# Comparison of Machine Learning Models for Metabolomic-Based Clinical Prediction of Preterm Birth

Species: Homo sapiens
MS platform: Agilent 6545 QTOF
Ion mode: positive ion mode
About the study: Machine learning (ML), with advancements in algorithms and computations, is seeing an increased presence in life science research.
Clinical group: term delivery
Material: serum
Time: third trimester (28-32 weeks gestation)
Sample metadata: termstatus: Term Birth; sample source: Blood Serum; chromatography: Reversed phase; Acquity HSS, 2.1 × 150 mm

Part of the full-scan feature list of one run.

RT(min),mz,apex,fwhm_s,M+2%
6.62,233.114,4.2e3,5,-
6.62,170.575,1.4e3,3,-
6.62,261.169,2.2e3,3,-
6.62,150.062,6.3e2,4,-
6.63,193.120,3.5e3,7,-
6.63,243.158,1.8e3,3,-
6.64,331.208,2.7e3,6,-
6.64,305.133,1.6e3,5,-
6.64,214.143,1.3e3,3,-
6.64,507.294,1.1e3,7,-
6.65,610.383,1.5e3,8,-
6.66,369.143,9.0e2,7,-
6.66,269.114,8.6e2,4,-
6.67,281.135,1.3e3,6,-
6.67,241.177,7.5e2,4,-
6.67,529.307,6.9e2,8,-
6.68,257.135,7.2e2,7,-
6.68,209.116,1.9e3,4,-
6.68,231.098,1.4e3,4,-
6.68,227.125,6.2e2,4,-
6.69,331.150,1.2e3,4,-
6.69,285.166,1.2e3,6,-
6.69,142.976,1.2e3,60,-
6.69,311.145,1.0e3,8,-
6.69,135.080,8.3e2,4,-
6.70,653.406,4.6e3,9,-
6.70,698.435,1.0e3,8,-
6.70,551.321,6.6e2,7,-
6.71,170.154,1.4e3,3,-
6.71,313.162,7.0e2,7,-
6.71,183.101,1.1e3,13,-
6.72,157.084,8.1e2,37,-
6.72,123.080,8.1e2,14,-
6.72,91.054,6.2e2,6,-
6.72,375.234,3.2e3,6,-
6.72,360.211,2.7e3,9,-
6.73,697.432,2.6e3,8,-
6.73,263.161,7.9e2,5,-
6.74,535.307,6.9e2,7,-
6.75,208.133,1.7e3,4,-
6.76,382.224,3.3e3,9,-
6.76,301.161,1.1e3,7,-
6.76,406.218,8.9e2,9,-
6.76,741.458,1.3e3,9,-
6.76,579.332,6.9e2,10,-
6.77,269.171,2.3e3,4,-
6.77,247.129,1.1e3,5,-
6.77,404.738,1.3e3,9,-
6.77,261.108,1.2e3,4,-
6.78,237.145,2.9e3,4,-
6.78,323.182,2.5e3,4,-
6.78,107.967,1.1e3,50,-
6.78,623.359,7.1e2,11,-
6.78,393.245,6.2e2,8,-
6.79,404.237,3.3e3,10,-
6.79,419.259,1.8e3,6,-
6.79,237.109,1.7e3,8,-
6.79,329.191,1.0e3,7,-
6.80,251.124,1.3e3,5,-
6.80,334.236,1.0e3,3,-
6.80,785.484,8.0e2,7,-
6.80,415.259,6.4e2,9,-
6.81,423.772,7.5e2,7,-
6.81,193.120,3.5e3,4,-
6.82,128.951,1.7e3,93,-
6.82,277.104,1.6e3,3,-
6.82,345.187,9.4e2,5,-
6.83,426.250,3.5e3,8,-
6.83,267.120,9.1e2,11,-
6.83,210.146,8.5e2,4,-
6.83,667.385,7.0e2,8,-
6.83,211.595,6.7e2,5,-
6.83,126.548,6.6e2,4,-
6.84,463.285,8.7e2,8,-
6.84,247.153,7.5e2,3,-
6.85,448.765,1.3e3,8,-
6.85,437.272,7.2e2,7,-
6.85,271.189,1.5e3,4,-
6.85,457.202,6.9e2,4,-
6.86,164.077,1.6e3,4,-
6.86,292.189,9.9e2,6,-
6.86,289.199,9.6e2,3,-
6.86,184.590,9.4e2,4,-
6.86,448.263,2.8e3,8,-
6.86,219.174,1.2e3,4,-
6.86,445.785,6.4e2,9,-
6.88,470.276,2.3e3,8,-
6.88,389.213,1.4e3,7,-
6.88,205.119,1.2e3,6,-
6.88,186.956,1.1e3,75,-
6.89,492.289,1.8e3,9,-
6.89,325.161,7.4e2,11,-
6.89,315.177,6.2e2,5,-
6.90,264.157,1.0e3,4,-
6.90,369.141,1.0e3,4,-
6.90,337.124,1.0e3,4,-
6.91,349.161,9.2e2,5,-
6.91,411.227,8.8e2,9,-
6.91,293.171,8.7e2,12,-
6.91,323.145,8.4e2,10,-
